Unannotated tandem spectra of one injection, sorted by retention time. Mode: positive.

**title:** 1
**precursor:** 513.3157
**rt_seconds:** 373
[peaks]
135.0072   71% / 143.0695   72% / 225.1016   87% / 243.2140   74% / 262.2323   87% / 279.2284   100% / 291.0977   70% / 312.1540   78%
324.0764   85% / 351.2049   70% / 421.2884   87% / 453.2098   68% / 499.1206   87% / 511.2784   67%

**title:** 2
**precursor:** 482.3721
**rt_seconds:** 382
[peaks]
104.1075   100% / 124.9990   27% / 125.0244   23% / 126.0054   18% / 166.0665   19% / 177.9113   21% / 184.0750   65% / 207.1473   19%
221.0650   20% / 239.1569   20% / 249.1101   19% / 279.1917   18% / 339.2909   19% / 387.1458   19%

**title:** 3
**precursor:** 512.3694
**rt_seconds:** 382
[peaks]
182.1382   13% / 195.0583   14% / 260.9801   15% / 354.8806   13% / 357.1524   12% / 386.9853   12% / 396.9139   12% / 402.8955   12%
434.8594   12% / 446.2797   13% / 453.2814   100% / 454.2835   17% / 455.2884   16% / 499.2672   12%

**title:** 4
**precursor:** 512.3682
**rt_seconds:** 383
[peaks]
109.1040   18% / 158.9609   15% / 237.1733   16% / 318.9562   18% / 354.2742   20% / 379.3546   20% / 411.0381   17% / 436.7963   18%
446.8231   16% / 453.2813   100% / 454.2910   39% / 455.2932   20% / 472.8312   15% / 490.3833   29%

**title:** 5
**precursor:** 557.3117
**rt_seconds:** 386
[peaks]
107.9656   13% / 109.1080   14% / 123.1190   14% / 127.0396   14% / 137.1313   17% / 139.1476   13% / 209.0105   16% / 221.2294   21%
239.2359   29% / 240.2421   18% / 257.2495   20% / 313.2733   100% / 314.2791   33% / 422.2735   14%

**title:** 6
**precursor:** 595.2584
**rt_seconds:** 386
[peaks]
107.9675   18% / 124.9910   17% / 264.9649   40% / 282.9695   15% / 315.2099   16% / 350.1056   24% / 351.2273   15% / 421.2966   16%
437.2116   16% / 437.2949   19% / 479.3004   19% / 508.9950   19% / 559.3185   17% / 595.2506   100%

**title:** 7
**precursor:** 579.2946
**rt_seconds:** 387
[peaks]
136.0428   15% / 149.0241   14% / 167.0656   16% / 193.1092   18% / 193.2005   15% / 230.9924   22% / 249.0096   23% / 305.0222   21%
309.1584   14% / 316.2460   14% / 353.2664   100% / 354.2712   19% / 439.2238   14% / 577.3957   22%

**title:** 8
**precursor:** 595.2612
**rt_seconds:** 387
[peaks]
124.0826   52% / 183.0122   50% / 201.0051   51% / 262.9224   58% / 265.0663   50% / 279.1951   56% / 296.1960   59% / 300.9788   100%
351.1350   58% / 375.0281   49% / 387.2359   56% / 448.8691   58% / 548.8905   49% / 592.3286   55%

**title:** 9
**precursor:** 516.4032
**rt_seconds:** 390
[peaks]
102.0481   33% / 104.1087   100% / 199.0759   31% / 219.1727   32% / 249.1481   40% / 295.8883   29% / 318.8530   38% / 337.1539   29%
387.1699   29% / 404.8518   40% / 415.2124   31% / 481.0322   31% / 513.2519   31% / 514.3165   34%

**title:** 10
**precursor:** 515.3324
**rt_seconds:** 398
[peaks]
104.1048   77% / 185.0369   93% / 191.1506   91% / 197.0730   87% / 247.2040   79% / 305.9196   80% / 355.8748   86% / 371.2077   74%
382.8387   73% / 393.2667   100% / 399.3242   87% / 403.1752   83% / 459.2715   86% / 482.1190   79%

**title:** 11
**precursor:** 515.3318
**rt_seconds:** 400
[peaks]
159.1087   50% / 168.0780   50% / 179.0625   51% / 209.0478   48% / 223.0906   50% / 226.0222   49% / 245.1088   48% / 259.2500   52%
277.1371   48% / 355.1693   48% / 358.8054   50% / 359.3635   66% / 512.3408   100% / 512.8318   65%

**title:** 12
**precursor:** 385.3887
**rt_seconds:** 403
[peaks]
119.0881   8% / 125.0241   9% / 139.0041   11% / 167.0704   11% / 244.9183   10% / 279.8766   8% / 280.8997   9% / 306.8212   10%
319.2679   9% / 324.3245   100% / 325.3312   40% / 340.0531   12% / 343.1945   12% / 383.2119   12%

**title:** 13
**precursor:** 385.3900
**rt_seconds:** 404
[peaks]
123.1156   13% / 217.1263   11% / 223.1618   10% / 230.9282   12% / 232.9407   10% / 267.2738   12% / 283.0990   10% / 283.1559   11%
283.2530   9% / 324.3277   100% / 325.3281   30% / 325.3958   11% / 326.3298   12% / 347.0916   10%

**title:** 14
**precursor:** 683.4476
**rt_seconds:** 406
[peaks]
133.0877   78% / 160.9691   69% / 167.1040   100% / 263.1190   63% / 266.9128   83% / 355.1653   96% / 413.1580   67% / 418.8162   67%
521.1711   67% / 554.1713   67% / 573.2886   76% / 591.1467   69% / 639.3508   76% / 659.6581   76%

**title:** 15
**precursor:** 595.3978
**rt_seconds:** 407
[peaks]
164.0795   96% / 211.1013   82% / 215.0551   96% / 245.0774   100% / 254.8847   79% / 283.1190   88% / 308.9795   72% / 327.2616   78%
336.1963   70% / 344.8705   78% / 410.8956   96% / 505.3012   70% / 552.8741   79% / 575.0814   91%

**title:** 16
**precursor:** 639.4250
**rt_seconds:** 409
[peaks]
99.0427   78% / 166.0945   87% / 177.1277   89% / 220.9377   81% / 233.0683   84% / 263.1255   86% / 326.0604   70% / 355.2591   71%
363.2293   87% / 406.2737   90% / 451.1400   70% / 525.2134   100% / 543.0587   73% / 624.1099   86%

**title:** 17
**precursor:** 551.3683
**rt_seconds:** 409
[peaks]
152.1499   85% / 169.0934   100% / 177.0892   97% / 178.1315   79% / 211.1333   82% / 221.0738   82% / 270.3181   88% / 283.2699   89%
297.1385   89% / 365.8854   82% / 419.2236   91% / 462.3684   89% / 546.0867   99% / 549.3315   74%

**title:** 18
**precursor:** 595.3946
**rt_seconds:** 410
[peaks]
119.0818   72% / 167.1814   82% / 209.0853   89% / 301.1487   86% / 325.8990   83% / 328.9094   72% / 371.1694   87% / 391.6897   100%
418.8492   71% / 454.8212   76% / 508.7884   76% / 520.3542   94% / 545.7757   81% / 559.2007   71%

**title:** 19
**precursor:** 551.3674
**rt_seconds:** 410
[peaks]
253.1501   93% / 262.9224   74% / 277.2068   79% / 279.1519   79% / 283.0290   100% / 291.0536   79% / 307.1112   72% / 307.2717   87%
323.9152   82% / 390.1079   74% / 431.8352   74% / 434.1833   84% / 439.2029   94% / 514.2977   72%

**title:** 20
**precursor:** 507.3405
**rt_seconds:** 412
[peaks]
112.9854   53% / 123.0803   48% / 133.9524   48% / 177.0866   63% / 181.0841   51% / 214.9764   48% / 223.0519   50% / 241.1058   47%
249.1790   49% / 265.9708   47% / 277.1801   50% / 358.8523   54% / 406.8757   54% / 505.3051   100%

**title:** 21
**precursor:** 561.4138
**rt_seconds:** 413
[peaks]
125.0576   72% / 193.0842   80% / 229.1293   62% / 237.0685   76% / 291.1993   65% / 313.2059   80% / 373.1425   78% / 373.2693   68%
389.2355   69% / 444.1169   78% / 463.2933   77% / 501.3457   68% / 517.2623   70% / 558.3508   100%

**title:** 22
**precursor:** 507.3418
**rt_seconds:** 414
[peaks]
107.9654   100% / 150.9812   84% / 155.0727   89% / 207.1414   95% / 215.0872   89% / 229.0780   94% / 351.1485   89% / 360.9494   78%
387.0005   80% / 390.8821   80% / 406.8192   89% / 416.8634   91% / 417.3593   73% / 448.2363   94%

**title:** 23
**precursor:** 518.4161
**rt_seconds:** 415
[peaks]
104.1063   100% / 131.0726   24% / 132.1003   41% / 201.0118   36% / 207.0925   27% / 225.2415   25% / 286.9794   28% / 320.0364   27%
353.1611   26% / 354.8761   25% / 444.8463   27% / 457.2980   28% / 480.3760   27% / 507.4908   25%

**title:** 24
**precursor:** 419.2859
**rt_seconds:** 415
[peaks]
121.0989   56% / 139.1121   74% / 157.0641   62% / 171.0657   48% / 193.0811   63% / 199.0921   100% / 207.1355   58% / 267.0426   64%
278.9086   54% / 293.1297   50% / 304.2400   60% / 361.1760   56% / 390.8661   53% / 401.2306   50%

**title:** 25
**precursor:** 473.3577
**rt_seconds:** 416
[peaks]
123.1199   82% / 135.0046   73% / 151.1303   67% / 183.1033   73% / 187.0727   94% / 202.0628   81% / 331.8387   72% / 332.1904   73%
334.8509   100% / 358.8499   69% / 373.2342   67% / 375.9304   90% / 413.1454   73% / 448.3076   91%

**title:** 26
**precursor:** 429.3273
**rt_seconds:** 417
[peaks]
121.0640   23% / 158.9604   22% / 192.9514   26% / 207.1013   22% / 233.1412   23% / 265.1729   23% / 277.2197   28% / 300.0407   24%
311.2908   100% / 312.3036   23% / 312.3092   31% / 331.2157   25% / 370.8737   25% / 389.1489   22%

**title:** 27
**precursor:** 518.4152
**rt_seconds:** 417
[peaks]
103.0394   73% / 104.1063   100% / 116.1100   81% / 185.0421   85% / 206.9953   67% / 232.9862   89% / 239.1044   70% / 281.0667   74%
309.8898   75% / 319.8800   71% / 352.8250   82% / 389.2078   79% / 456.8601   69% / 515.2905   81%

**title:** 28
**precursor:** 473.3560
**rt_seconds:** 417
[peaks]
113.0573   83% / 159.1186   71% / 173.9962   74% / 217.1175   100% / 224.9193   89% / 242.9186   74% / 264.9039   84% / 295.1862   80%
333.2289   53% / 358.0665   81% / 375.2481   63% / 389.1882   66% / 415.2843   57% / 424.2504   77%

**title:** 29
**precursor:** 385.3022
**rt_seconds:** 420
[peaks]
141.0486   74% / 149.1360   76% / 153.0918   71% / 195.1724   83% / 213.9217   74% / 219.0224   78% / 219.9629   71% / 235.8754   74%
244.9159   100% / 285.1693   85% / 287.1219   81% / 303.1798   68% / 317.1884   72% / 326.3233   79%

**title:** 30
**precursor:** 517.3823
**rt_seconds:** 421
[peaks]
155.0063   54% / 226.9540   100% / 239.1388   69% / 293.0912   60% / 297.2420   73% / 312.9002   62% / 325.1633   56% / 334.8921   65%
374.8945   53% / 384.8434   63% / 390.3404   66% / 477.3206   54% / 501.3111   65% / 515.2919   67%

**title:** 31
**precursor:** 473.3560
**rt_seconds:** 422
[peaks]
149.0437   66% / 157.0446   100% / 185.1265   86% / 207.0702   73% / 236.1537   84% / 237.9676   99% / 284.1419   70% / 302.1376   72%
347.1925   86% / 381.1899   87% / 387.2833   70% / 395.2904   77% / 418.3040   87% / 471.3252   83%

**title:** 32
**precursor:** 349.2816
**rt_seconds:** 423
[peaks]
107.0866   15% / 123.0779   32% / 131.0912   16% / 164.9887   15% / 165.1600   14% / 171.0663   17% / 179.1408   100% / 180.0815   17%
180.1446   31% / 223.0285   14% / 233.2055   14% / 266.1758   16% / 293.2089   22% / 297.9045   14%

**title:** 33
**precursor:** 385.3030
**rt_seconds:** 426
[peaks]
125.0911   43% / 127.0754   48% / 171.0009   62% / 184.1230   48% / 249.0723   43% / 263.1127   51% / 264.9656   48% / 283.1695   39%
302.1890   44% / 304.8830   58% / 322.2195   40% / 324.3262   100% / 325.3226   84% / 329.1727   55%

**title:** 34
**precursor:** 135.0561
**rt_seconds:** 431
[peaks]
97.9919   11% / 104.0522   17% / 106.0633   14% / 119.0384   11% / 120.0780   33% / 121.0902   100% / 122.0823   11% / 133.0786   12%

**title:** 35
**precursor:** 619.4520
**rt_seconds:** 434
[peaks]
207.1502   17% / 251.1655   16% / 271.1206   17% / 293.1011   17% / 295.1900   15% / 330.8396   14% / 349.2050   14% / 353.1245   18%
368.2039   15% / 389.2672   14% / 421.2394   16% / 460.8595   14% / 580.2960   14% / 619.4485   100%

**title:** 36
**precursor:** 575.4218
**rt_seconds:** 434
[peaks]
189.1282   10% / 320.8921   9% / 322.8809   9% / 334.2473   9% / 334.4002   14% / 349.1790   11% / 349.2552   11% / 430.8432   12%
460.8210   8% / 464.8156   10% / 487.3419   11% / 517.3533   9% / 573.3832   8% / 575.4155   100%

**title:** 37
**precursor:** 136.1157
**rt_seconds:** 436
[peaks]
93.0883   16% / 94.0635   16% / 104.0643   16% / 105.0553   13% / 106.0647   19% / 107.0695   14% / 116.9760   17% / 117.0643   16%
119.0385   13% / 120.0811   24% / 121.0880   100% / 122.0860   15% / 134.0977   19% / 136.1130   35%

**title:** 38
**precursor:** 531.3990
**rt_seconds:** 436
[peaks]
123.0474   100% / 176.1532   80% / 182.0873   76% / 243.9482   56% / 277.1340   67% / 320.2046   79% / 322.2055   71% / 371.1887   81%
396.7992   63% / 441.2450   59% / 469.2845   57% / 470.3672   61% / 473.3111   87% / 529.2995   61%

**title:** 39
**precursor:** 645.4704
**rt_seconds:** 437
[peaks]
104.1082   100% / 132.1094   43% / 135.0049   36% / 184.0773   49% / 241.9103   36% / 279.1653   40% / 339.2471   36% / 347.2591   34%
429.2669   39% / 432.8645   42% / 437.8654   49% / 471.2697   51% / 511.2066   36% / 548.8301   47%

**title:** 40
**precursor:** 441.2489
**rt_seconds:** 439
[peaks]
107.9698   66% / 119.0863   61% / 173.1000   61% / 183.0966   100% / 193.1177   63% / 195.1002   56% / 211.1018   50% / 220.9292   58%
238.9633   55% / 289.1114   69% / 321.2169   60% / 323.2246   53% / 335.2125   59% / 351.2090   50%

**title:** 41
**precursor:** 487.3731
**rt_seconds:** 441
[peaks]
155.1055   21% / 162.1433   21% / 171.1185   27% / 187.0733   22% / 221.9334   21% / 225.1738   28% / 305.1654   26% / 323.1749   22%
367.1982   100% / 367.2468   21% / 368.1436   41% / 372.2906   28% / 404.1797   21% / 441.2415   22%

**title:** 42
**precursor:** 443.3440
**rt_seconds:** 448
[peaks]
149.0919   92% / 161.1003   71% / 189.0157   88% / 209.1166   77% / 220.9345   67% / 254.9196   97% / 255.0722   76% / 261.9033   74%
308.8500   79% / 340.8501   67% / 343.8807   67% / 359.2574   85% / 371.1918   71% / 378.8224   100%

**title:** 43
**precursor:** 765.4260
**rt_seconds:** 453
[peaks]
109.0644   16% / 129.0529   21% / 135.0558   33% / 139.0516   23% / 328.2169   21% / 363.1615   19% / 469.2974   16% / 552.1968   17%
582.7582   16% / 636.3441   20% / 637.3723   16% / 653.3495   100% / 654.3499   57% / 657.7794   19%

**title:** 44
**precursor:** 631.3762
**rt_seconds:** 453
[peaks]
121.1023   59% / 125.0956   49% / 133.0993   100% / 149.0997   74% / 163.1073   51% / 171.1176   66% / 181.1248   82% / 211.1093   57%
211.1448   86% / 223.1487   45% / 237.1624   52% / 238.1721   53% / 319.2007   56% / 337.1827   44%

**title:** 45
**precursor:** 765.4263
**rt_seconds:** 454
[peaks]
135.0511   11% / 238.1731   11% / 270.9862   10% / 353.9328   9% / 517.9509   10% / 524.7990   9% / 575.3131   10% / 609.3398   14%
624.7122   9% / 635.3462   11% / 653.3495   100% / 654.3486   21% / 655.3462   9% / 656.2181   9%

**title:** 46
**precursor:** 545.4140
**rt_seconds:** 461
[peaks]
144.9300   10% / 220.9322   8% / 308.1448   8% / 310.9740   8% / 347.2630   8% / 349.1979   13% / 353.1286   9% / 355.0348   11%
369.1328   14% / 392.8568   8% / 399.3167   9% / 475.3225   8% / 530.5597   9% / 545.4059   100%

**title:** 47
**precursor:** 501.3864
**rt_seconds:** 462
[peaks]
107.9655   59% / 158.9656   93% / 163.0717   100% / 169.0832   72% / 193.0870   63% / 239.9115   65% / 248.8808   63% / 278.8925   80%
300.9276   61% / 325.2453   65% / 372.8736   75% / 379.1638   59% / 396.7909   75% / 445.3636   80%

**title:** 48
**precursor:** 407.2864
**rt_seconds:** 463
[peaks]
107.0864   26% / 146.9058   21% / 197.0115   26% / 234.1360   27% / 242.9142   20% / 274.8854   23% / 275.8993   26% / 276.8853   23%
281.1695   40% / 294.1614   22% / 295.1448   100% / 334.2544   22% / 347.1548   22% / 398.3145   21%

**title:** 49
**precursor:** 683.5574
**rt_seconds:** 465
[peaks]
123.0451   11% / 135.0002   8% / 175.9523   9% / 176.0791   9% / 251.1401   11% / 291.9029   8% / 322.2410   9% / 353.1271   8%
353.2179   10% / 353.2671   100% / 353.9589   7% / 354.2693   41% / 385.2919   8% / 527.2225   8%

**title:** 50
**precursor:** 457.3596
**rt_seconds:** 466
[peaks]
139.0677   52% / 178.0280   71% / 183.0632   43% / 239.0798   57% / 239.9391   51% / 273.0999   51% / 295.1042   42% / 312.2768   50%
313.2069   100% / 331.2050   49% / 342.8779   49% / 370.8701   42% / 371.1576   46% / 398.8389   54%

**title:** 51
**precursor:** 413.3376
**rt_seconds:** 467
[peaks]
140.9563   78% / 145.1023   74% / 149.0070   68% / 149.0653   100% / 252.9061   76% / 295.1895   85% / 301.8846   79% / 313.2134   69%
325.1554   90% / 331.2203   71% / 332.2271   71% / 349.2195   71% / 357.1447   71% / 367.1999   71%

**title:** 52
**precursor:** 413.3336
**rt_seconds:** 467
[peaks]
93.0768   37% / 111.0435   31% / 210.0735   34% / 215.1838   32% / 217.1031   44% / 220.9349   38% / 273.1429   31% / 276.1177   31%
295.1933   36% / 300.1652   33% / 313.2073   49% / 329.0898   29% / 367.1881   100% / 368.1955   40%

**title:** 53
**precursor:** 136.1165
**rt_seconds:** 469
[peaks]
106.0654   18% / 119.0645   17% / 120.0813   100% / 121.0897   96% / 122.0947   26% / 128.0600   14% / 129.8250   6% / 132.0796   16%
134.1230   17%

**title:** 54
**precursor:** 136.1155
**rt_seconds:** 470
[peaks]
91.0603   13% / 92.0582   15% / 93.0596   12% / 105.0562   16% / 106.0654   8% / 120.0813   39% / 121.0880   100% / 122.0905   18%
122.9856   7% / 134.0967   22%

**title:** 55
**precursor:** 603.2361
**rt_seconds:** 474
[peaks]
132.9939   24% / 235.1302   25% / 330.9087   22% / 405.3003   22% / 442.8520   21% / 470.8596   24% / 482.2200   24% / 491.8162   22%
498.2122   57% / 499.2130   44% / 527.2028   100% / 528.2054   27% / 545.2292   33% / 559.2362   24%

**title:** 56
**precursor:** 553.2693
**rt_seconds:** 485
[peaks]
125.0623   91% / 175.1431   95% / 193.0818   77% / 203.1456   74% / 210.9053   67% / 220.9352   56% / 250.1165   65% / 307.2232   56%
355.2073   65% / 366.8689   68% / 390.2381   86% / 441.3749   68% / 481.2373   100% / 533.4149   60%

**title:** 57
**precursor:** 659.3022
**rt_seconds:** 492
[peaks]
192.9407   92% / 226.9522   85% / 261.2151   69% / 267.1214   77% / 272.1211   97% / 277.1344   87% / 303.8939   76% / 304.9113   74%
306.8883   82% / 391.1663   74% / 428.8918   100% / 436.8999   92% / 528.7916   84% / 655.9485   76%

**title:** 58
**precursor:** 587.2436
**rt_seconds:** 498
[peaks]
158.9656   36% / 340.9167   32% / 454.8041   27% / 459.3268   34% / 472.3630   29% / 482.1976   29% / 483.2093   79% / 484.2135   37%
512.2127   47% / 514.2570   27% / 515.2277   29% / 527.2133   100% / 528.2048   45% / 544.2431   40%

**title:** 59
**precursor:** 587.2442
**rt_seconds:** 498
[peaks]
301.2101   56% / 319.2367   36% / 373.3428   37% / 482.2155   53% / 483.2249   71% / 496.2216   43% / 511.2155   97% / 512.2150   40%
527.2116   72% / 528.2119   58% / 543.2473   100% / 544.2426   70% / 559.2339   57% / 570.4910   38%

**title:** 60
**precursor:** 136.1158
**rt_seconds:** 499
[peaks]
91.0527   8% / 95.0746   13% / 97.0857   7% / 98.0155   4% / 106.0628   21% / 107.0699   10% / 110.0099   10% / 118.0719   15%
120.0811   29% / 121.0887   100% / 121.1385   5% / 122.0892   20% / 134.0957   32% / 136.1128   12%

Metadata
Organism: Acropora yongei
Instrument: maXis
Material: coral tissue extract
Extract: 70% methanol
Method: C18 UPLC, positive ESI, maXis Q-TOF
Title: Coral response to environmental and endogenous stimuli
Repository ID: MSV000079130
